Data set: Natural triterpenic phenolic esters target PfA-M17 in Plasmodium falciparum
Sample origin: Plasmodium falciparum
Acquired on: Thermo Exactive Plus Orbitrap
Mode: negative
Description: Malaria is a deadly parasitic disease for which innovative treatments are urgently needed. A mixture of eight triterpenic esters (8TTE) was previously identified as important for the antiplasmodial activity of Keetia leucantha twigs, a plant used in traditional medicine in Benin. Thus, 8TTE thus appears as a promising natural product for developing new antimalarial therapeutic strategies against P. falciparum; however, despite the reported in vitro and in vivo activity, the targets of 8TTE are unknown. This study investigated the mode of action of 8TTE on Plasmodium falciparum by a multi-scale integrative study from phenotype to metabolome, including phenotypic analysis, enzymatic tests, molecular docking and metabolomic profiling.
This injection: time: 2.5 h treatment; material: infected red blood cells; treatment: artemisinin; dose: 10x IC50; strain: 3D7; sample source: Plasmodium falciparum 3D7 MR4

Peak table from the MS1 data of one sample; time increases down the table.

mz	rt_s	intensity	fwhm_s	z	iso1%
610.404	1126	1.0e6	5	1	35
577.383	1126	8.4e5	6	-	-
483.414	1126	8.2e5	5	1	30
437.300	1126	7.8e5	7	1	28
398.253	1126	7.0e5	7	-	-
440.300	1126	7.0e5	7	-	-
411.321	1126	6.4e5	7	-	-
327.264	1126	5.2e5	6	-	-
568.393	1126	5.2e5	6	-	-
571.394	1126	4.5e5	6	-	-
396.273	1126	4.5e5	8	-	-
567.362	1126	4.2e5	7	-	-
317.195	1126	4.1e5	6	-	-
578.377	1126	3.9e5	4	-	-
441.331	1126	2.1e6	6	1	27
596.425	1126	1.4e6	6	1	39
607.394	1126	7.5e5	6	-	-
402.340	1126	3.8e5	12	-	-
597.410	1127	1.1e6	10	1	32
452.300	1127	8.3e5	4	-	-
282.170	1127	3.5e6	21	1	18
442.315	1127	1.2e6	11	1	27
271.201	1127	9.6e5	20	-	-
400.305	1127	5.8e5	4	-	-
524.404	1127	3.5e5	20	-	-
425.337	1128	3.8e6	5	1	28
370.222	1128	1.5e6	6	1	19
580.430	1128	6.9e5	5	1	36
281.222	1128	6.6e5	7	-	-
290.196	1128	5.9e5	7	-	-
279.159	1128	5.8e5	5	-	-
321.217	1128	5.3e5	6	-	-
318.227	1128	5.0e5	5	-	-
626.399	1128	3.6e5	5	-	-
383.253	1128	3.5e6	6	1	22
283.238	1128	1.1e6	6	-	-
319.214	1128	5.5e5	5	-	-
390.284	1129	4.5e5	6	-	-
329.207	1129	1.7e6	6	1	17
255.170	1129	8.4e5	7	-	-
360.291	1131	1.1e6	6	1	23
484.374	1131	5.3e5	10	1	34
444.331	1131	3.7e5	5	-	-
297.170	1131	1.6e6	5	1	18
380.206	1131	8.1e5	6	-	-
350.196	1131	4.5e5	7	-	-
298.165	1132	3.6e6	12	1	17
293.186	1132	1.5e6	6	1	16
317.207	1132	9.3e5	6	-	-
299.149	1132	7.2e5	6	-	-
358.241	1132	6.5e5	11	-	-
583.430	1132	4.4e5	6	-	-
281.186	1132	1.2e6	6	-	-
342.191	1132	6.9e5	31	-	-
458.311	1133	1.6e6	4	1	25
254.211	1133	9.2e5	4	-	-
453.368	1133	8.8e5	8	1	29
340.284	1133	5.5e5	10	-	-
496.374	1133	4.7e5	7	-	-
617.436	1133	4.2e5	5	-	-
538.420	1133	4.0e5	6	-	-
543.363	1133	2.5e6	4	1	28
267.207	1133	1.8e6	6	1	14
352.188	1133	1.3e6	4	-	-
613.404	1133	1.2e6	6	-	-
599.425	1133	1.0e6	4	1	33
482.358	1133	9.9e5	12	1	30
359.290	1133	6.3e5	10	-	-
404.263	1133	6.2e5	4	-	-
601.477	1133	5.8e5	4	-	-
545.379	1133	5.7e5	4	-	-
601.441	1133	4.9e5	4	-	-
393.347	1133	4.7e5	6	-	-
354.185	1133	4.1e5	4	-	-
470.394	1133	4.1e5	13	-	-
543.399	1135	1.0e6	5	1	27
291.183	1135	8.3e5	13	-	-
299.185	1135	5.5e5	6	-	-
345.190	1135	4.4e5	5	-	-
569.451	1135	3.5e5	13	-	-
559.394	1135	4.0e6	4	1	28
451.352	1135	2.2e6	6	1	28
410.289	1135	1.0e6	6	1	24
551.404	1135	7.1e5	6	-	-
304.212	1135	6.0e5	7	-	-
500.369	1135	4.1e5	4	-	-
585.482	1135	4.0e5	8	-	-
553.456	1135	4.0e5	6	-	-
334.178	1135	3.5e5	6	-	-
308.258	1136	2.3e6	5	1	20
498.389	1136	2.0e6	7	1	33
495.342	1136	1.9e6	6	1	29
565.383	1136	1.4e6	8	1	30
541.384	1136	1.2e6	6	1	30
525.389	1136	1.2e6	8	1	28
540.399	1136	9.0e5	7	1	28
527.404	1136	7.8e5	6	1	28
607.467	1136	3.6e5	3	-	-
469.326	1136	1.6e6	6	1	29
304.167	1136	1.5e6	5	1	18
